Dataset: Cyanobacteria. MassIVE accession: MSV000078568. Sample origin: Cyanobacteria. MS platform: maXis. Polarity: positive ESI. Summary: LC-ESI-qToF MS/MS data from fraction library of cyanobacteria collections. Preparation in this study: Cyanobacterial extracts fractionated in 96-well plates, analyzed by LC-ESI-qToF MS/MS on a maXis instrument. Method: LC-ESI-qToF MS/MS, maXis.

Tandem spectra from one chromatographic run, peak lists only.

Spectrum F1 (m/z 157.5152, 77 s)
88.949		80,
97.993		191,
106.999		409,
108.996		151,
116.005		999,
117.005		225,
124.901		80,
124.969		84,
125.009		217,
126.007		90,
133.981		202,
137.000		316,
146.006		934,
147.003		127

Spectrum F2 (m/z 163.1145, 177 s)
101.037		297,
110.040		595,
116.966		283,
127.096		332,
128.050		999,
131.054		463,
134.977		273,
137.056		861,
139.054		249,
140.059		664,
145.103		557,
149.065		363,
151.067		346,
163.115		536

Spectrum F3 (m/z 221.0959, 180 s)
116.001		214,
140.042		119,
141.028		129,
149.084		129,
158.053		240,
167.059		129,
173.080		215,
182.089		127,
190.950		115,
191.093		747,
200.099		999,
201.059		385,
209.104		224,
221.095		127

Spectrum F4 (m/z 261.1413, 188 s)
101.004		113,
106.999		63,
116.004		113,
122.995		58,
134.982		60,
140.038		63,
149.044		84,
158.052		71,
182.090		123,
189.106		57,
191.094		395,
200.099		999,
201.099		129,
210.102		55

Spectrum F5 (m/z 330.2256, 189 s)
121.014		183,
137.008		187,
153.005		156,
155.016		127,
171.015		245,
172.016		201,
205.105		135,
223.115		401,
239.115		151,
289.200		163,
290.207		139,
307.212		999,
308.212		336,
309.210		239

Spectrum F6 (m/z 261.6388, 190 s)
105.991		83,
116.002		126,
124.001		108,
149.050		119,
158.053		100,
167.055		86,
182.090		187,
191.093		482,
191.198		82,
192.086		87,
200.099		999,
201.097		85,
209.107		74,
221.098		81

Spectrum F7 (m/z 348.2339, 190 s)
185.097		999,
186.100		200,
193.096		100,
195.084		101,
196.989		150,
200.100		86,
202.103		133,
212.988		103,
264.142		104,
265.149		98,
269.166		109,
307.206		121,
327.083		101,
346.198		127

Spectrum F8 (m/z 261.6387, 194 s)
101.003		91,
107.000		81,
116.005		97,
132.966		66,
154.986		62,
158.052		128,
183.135		110,
188.054		74,
191.093		338,
200.099		999,
201.097		122,
209.103		92,
241.097		65,
259.130		94

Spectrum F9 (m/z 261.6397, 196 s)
101.003		83,
131.038		86,
154.986		145,
155.003		77,
156.994		77,
179.046		117,
182.090		180,
183.135		168,
188.056		124,
191.093		357,
200.098		999,
201.097		257,
209.101		128,
241.095		223

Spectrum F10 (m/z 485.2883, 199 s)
151.115		519,
265.136		450,
300.847		460,
343.066		558,
381.298		568,
383.138		578,
401.114		519,
412.086		490,
415.203		558,
428.847		509,
470.288		999,
482.322		480,
483.266		617,
485.288		548

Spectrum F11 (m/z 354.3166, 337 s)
111.064		170,
111.121		97,
127.097		109,
131.090		169,
135.083		98,
215.184		102,
295.282		109,
313.294		428,
314.294		200,
331.303		999,
332.298		177,
333.309		98,
349.310		197,
354.320		511

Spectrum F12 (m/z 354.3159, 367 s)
99.061		88,
113.079		92,
125.132		86,
129.070		93,
131.090		117,
147.084		79,
295.281		79,
313.293		384,
314.294		97,
331.304		999,
332.305		232,
333.307		214,
351.318		117,
354.320		688

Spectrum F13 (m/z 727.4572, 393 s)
311.254		51,
314.292		75,
317.100		60,
350.903		69,
374.851		51,
403.097		67,
445.908		57,
534.788		65,
601.318		59,
626.761		61,
638.646		73,
657.721		52,
660.120		59,
727.459		999

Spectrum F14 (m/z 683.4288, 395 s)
146.061		39,
207.103		37,
220.099		37,
276.941		39,
353.285		222,
354.286		37,
355.287		54,
507.334		36,
597.750		46,
606.140		38,
609.236		37,
611.227		45,
680.307		69,
683.434		999

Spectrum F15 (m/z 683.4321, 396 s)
198.120		44,
298.920		32,
353.004		36,
353.282		307,
400.391		39,
409.245		33,
550.783		37,
610.193		37,
612.117		37,
619.927		34,
649.880		37,
650.012		37,
679.474		34,
683.431		999

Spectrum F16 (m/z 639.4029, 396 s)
156.072		67,
263.169		69,
307.256		64,
321.256		98,
326.065		76,
335.148		83,
374.830		64,
410.853		76,
525.639		69,
531.895		82,
553.291		77,
609.392		83,
627.343		76,
639.406		999

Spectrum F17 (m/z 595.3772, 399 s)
226.949		41,
246.104		42,
259.120		54,
276.137		55,
276.951		55,
277.830		41,
287.142		44,
312.857		58,
313.294		53,
315.190		47,
368.259		51,
372.188		48,
509.265		70,
595.382		999

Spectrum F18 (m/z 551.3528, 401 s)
207.141		76,
220.949		83,
233.134		67,
237.101		82,
243.112		74,
264.010		86,
344.963		67,
358.878		71,
398.836		71,
405.190		74,
425.235		76,
465.253		159,
495.715		83,
551.355		999

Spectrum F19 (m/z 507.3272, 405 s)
127.068		33,
142.060		38,
219.099		41,
261.113		35,
277.081		33,
318.203		34,
380.261		34,
386.993		34,
421.228		71,
432.531		39,
433.281		47,
452.692		37,
456.086		40,
507.327		999

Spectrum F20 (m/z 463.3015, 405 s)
135.057		91,
171.061		59,
199.105		59,
247.101		67,
338.162		63,
377.216		57,
390.246		84,
399.143		59,
418.287		62,
437.221		84,
440.828		64,
460.923		60,
461.214		63,
463.303		999

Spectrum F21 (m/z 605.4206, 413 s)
176.028		95,
197.085		86,
216.986		101,
251.084		124,
276.164		89,
321.234		101,
332.233		99,
335.233		84,
351.179		99,
366.992		91,
522.937		95,
558.824		95,
602.456		154,
605.422		999

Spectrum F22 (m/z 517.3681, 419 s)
135.081		101,
305.181		90,
329.199		77,
331.144		77,
359.781		162,
365.172		74,
368.343		98,
368.801		104,
369.283		75,
374.877		77,
379.806		89,
443.741		95,
515.341		83,
517.368		999

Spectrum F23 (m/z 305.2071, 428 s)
109.107		83,
127.072		52,
135.125		54,
159.126		51,
173.131		86,
189.109		58,
203.147		55,
205.104		70,
215.072		57,
285.156		53,
289.199		127,
290.216		57,
303.240		68,
305.208		999

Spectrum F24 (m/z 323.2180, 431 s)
149.095		71,
191.104		40,
221.116		999,
222.117		152,
223.122		37,
249.144		39,
305.206		75,
321.244		41,
323.220		360

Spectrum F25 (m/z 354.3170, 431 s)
99.066		94,
113.078		131,
115.055		71,
117.072		180,
125.133		99,
131.092		72,
278.188		71,
293.269		82,
313.291		251,
329.284		74,
331.304		999,
332.306		195,
349.312		116,
354.317		230

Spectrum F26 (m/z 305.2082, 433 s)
119.002		51,
145.106		42,
153.002		60,
161.093		50,
218.919		40,
219.099		44,
223.115		102,
235.174		83,
261.145		41,
266.177		42,
275.202		42,
289.205		143,
303.237		52,
305.210		999

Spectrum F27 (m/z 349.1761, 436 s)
84.084		75,
105.076		66,
129.072		76,
155.184		70,
181.083		70,
236.128		67,
295.283		67,
303.230		84,
307.214		110,
313.111		67,
313.289		129,
331.305		641,
332.302		135,
349.177		999

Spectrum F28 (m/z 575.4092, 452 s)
241.155		62,
391.434		79,
394.824		57,
408.276		57,
420.863		63,
426.714		54,
498.288		58,
509.830		54,
525.001		63,
553.933		58,
561.302		57,
563.304		89,
571.539		77,
575.411		999

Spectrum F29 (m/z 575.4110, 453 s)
200.949		70,
263.127		77,
288.923		136,
320.868		81,
406.317		69,
407.814		72,
408.224		76,
428.327		70,
436.846		79,
526.383		74,
547.822		77,
555.217		83,
567.762		91,
575.411		999

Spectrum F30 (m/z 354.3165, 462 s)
97.046		44,
101.041		65,
113.078		101,
131.089		45,
147.085		60,
295.283		198,
313.292		539,
314.296		129,
331.304		999,
332.305		271,
333.300		113,
349.316		170,
350.314		43,
354.318		563

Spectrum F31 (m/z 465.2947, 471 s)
223.064		105,
225.045		201,
281.049		160,
295.083		110,
297.113		120,
299.056		106,
299.077		139,
300.059		111,
351.150		118,
352.171		147,
353.173		386,
408.225		378,
409.229		342,
465.294		999

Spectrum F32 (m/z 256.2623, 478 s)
127.072		74,
155.064		80,
179.101		81,
185.128		77,
194.120		81,
213.130		77,
219.216		80,
221.153		167,
221.927		94,
231.929		76,
233.003		84,
234.156		76,
254.111		80,
256.264		999

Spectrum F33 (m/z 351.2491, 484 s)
111.062		92,
113.076		134,
129.072		173,
131.087		106,
147.086		136,
149.094		113,
291.187		102,
293.256		90,
313.290		425,
315.182		93,
331.301		999,
331.352		97,
349.312		270,
351.252		451

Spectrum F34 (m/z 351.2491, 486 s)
129.073		50,
147.083		83,
149.093		98,
208.144		80,
237.144		66,
249.146		542,
250.150		139,
277.174		90,
295.280		116,
313.292		245,
331.304		999,
332.304		62,
349.316		128,
351.249		593

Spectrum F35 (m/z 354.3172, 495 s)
97.047		48,
111.062		54,
147.083		95,
295.283		135,
296.288		70,
313.292		341,
314.295		107,
315.293		42,
331.303		999,
332.304		301,
333.304		54,
349.312		162,
351.326		43,
354.319		547

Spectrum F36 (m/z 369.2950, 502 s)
210.116		72,
215.124		68,
257.116		89,
293.938		65,
313.177		127,
333.250		77,
336.264		66,
345.281		68,
345.779		75,
350.780		98,
359.283		149,
359.775		75,
367.264		124,
369.298		999

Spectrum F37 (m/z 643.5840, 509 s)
122.017		143,
122.995		173,
135.053		98,
137.013		84,
147.112		81,
171.015		125,
336.276		97,
377.070		83,
407.304		86,
426.275		83,
626.588		123,
640.353		87,
641.527		86,
643.588		999

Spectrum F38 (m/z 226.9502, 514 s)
115.960		92,
137.001		91,
143.008		95,
145.929		102,
176.126		99,
185.127		313,
194.136		487,
197.133		89,
203.141		682,
204.137		183,
212.142		999,
216.141		91,
221.150		632,
222.150		164

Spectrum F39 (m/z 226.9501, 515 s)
100.971		141,
159.018		85,
173.033		88,
176.120		120,
177.120		100,
185.131		236,
194.133		444,
195.133		180,
203.140		341,
204.138		205,
212.143		999,
212.236		94,
221.148		929,
222.151		106

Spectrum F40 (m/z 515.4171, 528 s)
194.141		290,
203.141		571,
212.138		290,
350.274		700,
351.283		345,
359.281		843,
359.376		318,
359.782		332,
360.281		378,
368.286		999,
368.788		442,
380.298		405,
513.356		345,
513.427		290

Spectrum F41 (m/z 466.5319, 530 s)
135.045		89,
140.107		107,
189.093		80,
205.931		80,
229.085		87,
243.295		93,
261.101		101,
297.075		83,
297.247		78,
300.843		105,
431.285		89,
449.373		89,
463.291		85,
466.539		999

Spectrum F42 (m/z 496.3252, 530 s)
97.103		121,
158.965		173,
192.065		100,
220.944		113,
226.954		297,
270.317		102,
290.797		113,
359.289		102,
362.927		123,
423.292		117,
493.209		109,
494.560		999,
494.663		113,
496.325		441

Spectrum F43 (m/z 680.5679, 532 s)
341.254		130,
350.274		137,
353.283		999,
354.287		452,
359.277		246,
368.290		345,
368.781		202,
515.421		379,
515.926		244,
516.436		296,
516.924		155,
535.948		168,
536.428		172,
678.452		161

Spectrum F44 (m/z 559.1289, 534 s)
114.084		53,
215.102		53,
245.121		44,
250.173		44,
288.918		66,
301.209		85,
332.211		51,
356.781		58,
397.315		52,
439.884		46,
504.272		44,
537.169		54,
552.360		44,
559.131		999

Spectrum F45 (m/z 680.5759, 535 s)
353.283		999,
354.290		181,
359.778		173,
360.284		186,
368.283		345,
368.780		233,
391.292		138,
515.420		617,
515.922		388,
516.433		199,
516.923		192,
536.437		181,
536.951		209,
677.489		160

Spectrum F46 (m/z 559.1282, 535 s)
137.108		28,
225.071		50,
288.924		49,
301.212		51,
343.242		26,
352.911		28,
371.720		32,
374.095		34,
398.300		28,
424.889		33,
444.920		27,
555.324		29,
557.378		28,
559.132		999

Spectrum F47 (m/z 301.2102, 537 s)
83.090		87,
239.231		81,
240.241		133,
257.250		114,
258.156		101,
259.280		79,
266.242		76,
266.310		109,
272.156		73,
273.148		82,
284.145		73,
290.227		92,
299.151		76,
301.211		999

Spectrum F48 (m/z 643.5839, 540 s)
121.012		85,
137.010		210,
153.003		93,
171.012		161,
220.941		51,
359.274		55,
391.301		155,
393.294		60,
474.762		56,
505.166		68,
515.427		57,
625.582		70,
641.354		78,
643.587		999

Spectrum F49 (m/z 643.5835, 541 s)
137.008		134,
153.004		172,
155.019		55,
173.025		59,
233.149		51,
391.307		200,
515.420		59,
515.925		76,
517.430		78,
625.573		95,
626.586		72,
636.848		53,
640.918		52,
643.587		999

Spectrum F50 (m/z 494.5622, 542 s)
180.981		84,
226.955		202,
238.104		77,
242.281		121,
270.321		93,
286.037		109,
288.922		202,
326.889		98,
362.245		91,
368.228		79,
383.886		79,
461.251		95,
475.319		77,
494.566		999

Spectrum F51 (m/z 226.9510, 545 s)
97.097		111,
100.970		140,
185.127		197,
191.134		142,
194.133		506,
195.135		107,
203.141		515,
204.146		111,
212.144		999,
213.147		142,
215.242		109,
218.169		115,
221.149		888,
222.147		247

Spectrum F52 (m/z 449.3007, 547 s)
121.037		42,
199.166		35,
226.953		36,
243.938		54,
259.026		38,
282.169		34,
284.135		39,
292.189		40,
375.200		35,
387.827		39,
425.251		36,
426.327		40,
447.278		83,
449.302		999

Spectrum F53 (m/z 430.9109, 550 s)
124.992		114,
158.963		277,
179.002		111,
226.951		999,
267.973		103,
299.092		105,
329.235		161,
391.252		105,
397.307		120,
409.221		134,
409.275		163,
428.223		107,
428.351		169,
429.298		194

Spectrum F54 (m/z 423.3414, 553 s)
113.019		71,
130.995		52,
220.947		54,
223.100		61,
288.916		144,
295.164		61,
323.182		67,
328.874		54,
370.244		55,
381.313		65,
405.297		64,
421.234		56,
421.287		53,
423.344		999

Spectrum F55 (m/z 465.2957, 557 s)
335.161		159,
353.174		109,
391.223		383,
392.225		176,
397.306		113,
409.230		102,
410.241		119,
417.275		363,
418.277		155,
432.299		999,
433.304		338,
434.305		138,
447.290		99,
465.301		419

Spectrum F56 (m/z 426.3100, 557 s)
133.101		70,
243.103		297,
258.128		132,
299.165		122,
300.172		82,
314.186		292,
355.226		126,
356.237		105,
370.251		999,
371.254		389,
378.245		63,
423.348		73,
424.358		63,
426.313		127

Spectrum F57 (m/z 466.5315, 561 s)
214.262		73,
262.931		70,
341.207		80,
352.774		73,
385.249		73,
395.125		76,
409.798		72,
417.273		132,
420.088		72,
425.860		100,
426.238		76,
433.307		115,
433.343		72,
466.533		999

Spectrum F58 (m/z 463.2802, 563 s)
135.050		450,
150.057		282,
177.171		232,
207.892		257,
242.933		282,
253.994		252,
296.198		277,
365.294		237,
390.203		277,
392.317		272,
396.250		311,
417.275		326,
436.244		262,
463.284		999

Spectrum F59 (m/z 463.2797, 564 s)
107.967		16,
134.097		18,
163.143		16,
255.138		16,
321.154		15,
363.163		17,
407.219		23,
408.237		17,
432.315		35,
439.205		15,
444.846		16,
461.272		16,
461.323		32,
463.283		999

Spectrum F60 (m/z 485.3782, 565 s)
158.960		86,
256.258		90,
277.176		88,
305.213		94,
342.215		105,
376.313		103,
385.238		223,
386.240		157,
403.317		105,
439.338		105,
447.283		177,
482.265		90,
482.784		88,
485.382		999

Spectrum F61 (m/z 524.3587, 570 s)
130.928		69,
191.908		82,
215.169		70,
243.109		88,
289.129		75,
320.857		75,
343.242		81,
376.261		72,
395.235		70,
500.146		78,
522.399		110,
522.600		663,
522.821		75,
524.359		999

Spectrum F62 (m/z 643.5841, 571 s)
121.015		194,
137.007		321,
153.003		187,
154.012		76,
161.042		70,
269.130		75,
391.303		81,
391.749		91,
392.300		97,
625.576		140,
626.575		74,
640.420		69,
641.374		77,
643.586		999

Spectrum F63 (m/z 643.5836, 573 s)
121.014		269,
137.009		291,
153.002		153,
171.012		100,
190.076		76,
240.052		74,
315.231		86,
391.309		87,
393.309		80,
469.366		81,
504.254		74,
640.944		112,
641.430		141,
643.583		999

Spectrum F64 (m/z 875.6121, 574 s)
226.953		128,
330.284		68,
337.174		171,
362.942		68,
377.212		68,
392.235		403,
393.237		405,
394.249		121,
449.301		999,
450.305		397,
451.277		109,
717.787		67,
873.559		95,
875.612		85

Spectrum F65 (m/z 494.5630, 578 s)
149.057		40,
158.960		37,
203.141		37,
219.178		76,
226.953		53,
288.926		82,
291.187		40,
294.941		35,
359.278		36,
437.284		35,
442.280		38,
491.327		76,
492.560		81,
494.567		999

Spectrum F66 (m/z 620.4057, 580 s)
153.071		90,
226.949		141,
231.142		90,
299.158		96,
355.080		100,
368.164		92,
380.292		83,
452.238		92,
595.320		87,
616.415		87,
617.421		179,
618.340		89,
618.458		132,
620.410		999

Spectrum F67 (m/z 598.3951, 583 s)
183.108		63,
226.954		57,
232.129		65,
434.282		53,
439.324		53,
529.863		55,
554.362		68,
583.567		60,
587.903		50,
595.386		79,
595.917		144,
596.424		82,
596.599		65,
598.394		999

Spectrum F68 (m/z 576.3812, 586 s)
260.891		83,
323.093		78,
331.182		75,
341.346		73,
353.170		76,
391.084		83,
408.316		86,
410.810		92,
441.892		78,
459.032		80,
466.297		80,
573.387		92,
573.915		118,
576.386		999

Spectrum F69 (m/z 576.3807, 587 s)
154.099		43,
226.949		67,
271.185		41,
295.160		41,
299.867		44,
306.892		53,
325.925		43,
346.787		39,
455.311		39,
464.844		39,
565.406		39,
574.360		49,
574.409		80,
576.382		999

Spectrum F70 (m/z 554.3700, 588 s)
177.114		132,
281.895		111,
285.250		136,
300.205		132,
390.285		134,
464.283		113,
482.522		125,
517.276		118,
535.302		132,
543.999		106,
544.384		129,
551.890		118,
552.390		125,
554.373		999

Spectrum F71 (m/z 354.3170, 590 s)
97.047		68,
99.063		99,
117.073		48,
129.074		85,
131.090		49,
295.282		130,
313.291		611,
314.295		152,
315.293		48,
331.302		999,
332.304		275,
333.311		60,
349.315		142,
354.320		716

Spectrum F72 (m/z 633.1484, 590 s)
158.960		85,
226.951		91,
301.223		40,
321.174		75,
360.025		67,
362.923		119,
371.108		55,
373.089		48,
373.119		69,
375.112		38,
430.908		135,
498.883		49,
600.347		48,
633.152		999

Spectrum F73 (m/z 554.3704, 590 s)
200.946		72,
295.291		88,
360.293		73,
388.302		85,
389.288		78,
424.218		127,
460.508		75,
486.430		75,
496.322		70,
509.161		75,
516.286		83,
543.881		76,
552.301		76,
554.375		999

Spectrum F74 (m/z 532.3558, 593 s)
242.145		106,
279.138		152,
350.277		98,
359.278		102,
359.784		96,
368.291		123,
371.313		95,
447.788		104,
496.299		98,
515.440		125,
529.368		123,
529.415		131,
530.376		150,
532.353		999

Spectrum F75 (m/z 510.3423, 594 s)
146.117		93,
226.950		137,
329.247		95,
354.810		95,
373.214		114,
417.160		118,
483.805		107,
492.548		97,
492.931		120,
507.363		259,
508.321		158,
508.359		101,
508.581		329,
510.342		999

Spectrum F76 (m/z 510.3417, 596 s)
144.074		50,
226.954		68,
350.779		47,
359.287		60,
359.417		44,
382.226		50,
403.340		52,
412.158		51,
499.118		47,
507.366		60,
507.945		50,
508.363		79,
508.580		223,
510.345		999

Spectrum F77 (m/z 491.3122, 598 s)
185.903		166,
200.119		230,
216.909		175,
286.697		171,
300.787		171,
300.819		230,
375.262		192,
376.218		171,
453.340		188,
485.284		196,
488.330		508,
488.831		999,
489.249		209,
489.332		670

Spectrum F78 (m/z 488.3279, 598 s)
158.964		65,
168.110		63,
206.940		65,
208.053		66,
235.034		62,
279.105		71,
419.297		62,
447.890		61,
482.807		70,
485.305		106,
485.397		71,
486.314		95,
486.495		61,
488.333		999

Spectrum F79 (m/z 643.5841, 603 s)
137.012		97,
152.051		127,
153.002		191,
158.108		92,
391.269		95,
391.313		125,
481.133		95,
488.328		101,
528.857		92,
625.581		172,
640.417		118,
641.431		135,
641.543		95,
643.587		999

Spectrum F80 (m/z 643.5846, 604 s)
121.011		176,
137.010		82,
153.002		216,
174.144		76,
226.951		93,
235.028		74,
365.099		101,
386.202		91,
391.311		164,
489.815		78,
625.577		160,
641.411		118,
641.450		75,
643.584		999

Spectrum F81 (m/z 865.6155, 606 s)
148.072		77,
224.911		69,
226.953		135,
244.921		78,
245.106		78,
252.878		83,
263.127		74,
325.121		69,
367.927		71,
444.874		69,
522.882		80,
526.424		87,
805.517		72,
865.624		999

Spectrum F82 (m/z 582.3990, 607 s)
158.961		71,
226.953		73,
252.878		60,
257.214		58,
262.879		61,
291.177		66,
306.250		60,
416.298		58,
425.309		61,
442.863		61,
446.899		81,
571.400		65,
580.434		70,
582.403		999

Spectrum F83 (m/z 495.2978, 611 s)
158.962		41,
226.948		87,
239.113		21,
240.994		21,
264.864		21,
294.933		22,
362.921		39,
374.242		25,
414.307		21,
430.906		21,
465.228		26,
465.782		22,
492.550		27,
495.300		999

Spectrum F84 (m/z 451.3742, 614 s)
130.121		59,
165.129		56,
226.955		49,
233.864		46,
244.787		75,
269.856		45,
331.975		50,
408.960		52,
409.459		52,
413.262		285,
414.268		50,
449.222		48,
449.435		46,
451.377		999

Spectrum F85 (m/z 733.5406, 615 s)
158.967		83,
226.959		72,
305.170		78,
306.890		69,
362.928		64,
382.211		64,
430.925		112,
499.826		84,
505.310		84,
528.865		80,
728.803		67,
731.492		69,
731.621		75,
733.541		999

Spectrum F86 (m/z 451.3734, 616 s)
90.978		86,
111.123		63,
141.091		70,
158.968		79,
185.188		72,
185.898		67,
189.991		80,
197.051		80,
270.320		77,
350.813		72,
413.268		218,
449.358		63,
449.413		123,
451.375		999

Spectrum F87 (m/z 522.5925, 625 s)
130.167		44,
163.115		43,
184.886		42,
188.095		54,
252.877		45,
270.315		57,
274.110		44,
320.867		102,
388.857		59,
390.961		45,
425.834		40,
456.840		42,
520.593		54,
522.594		999

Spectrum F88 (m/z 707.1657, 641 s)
226.949		113,
362.918		41,
427.113		32,
430.910		53,
431.907		39,
432.911		31,
472.922		30,
498.892		29,
500.913		28,
568.873		34,
569.392		115,
570.394		29,
705.481		78,
707.169		999

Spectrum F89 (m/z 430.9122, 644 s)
158.963		189,
160.982		72,
176.969		65,
184.898		65,
191.181		65,
197.010		66,
213.007		105,
226.951		999,
230.000		66,
263.085		67,
320.855		107,
363.193		63,
429.250		80,
429.314		79

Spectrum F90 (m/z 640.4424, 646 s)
130.160		90,
223.094		111,
226.953		288,
235.135		109,
270.282		109,
371.153		95,
383.213		134,
442.879		92,
457.260		144,
469.323		115,
500.860		93,
511.850		103,
569.374		113,
640.444		999

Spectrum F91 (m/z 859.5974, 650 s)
226.950		209,
227.956		79,
242.914		76,
273.911		83,
315.149		75,
386.850		86,
438.503		277,
439.503		147,
441.296		999,
442.302		154,
443.301		107,
524.980		79,
566.906		86,
728.772		85
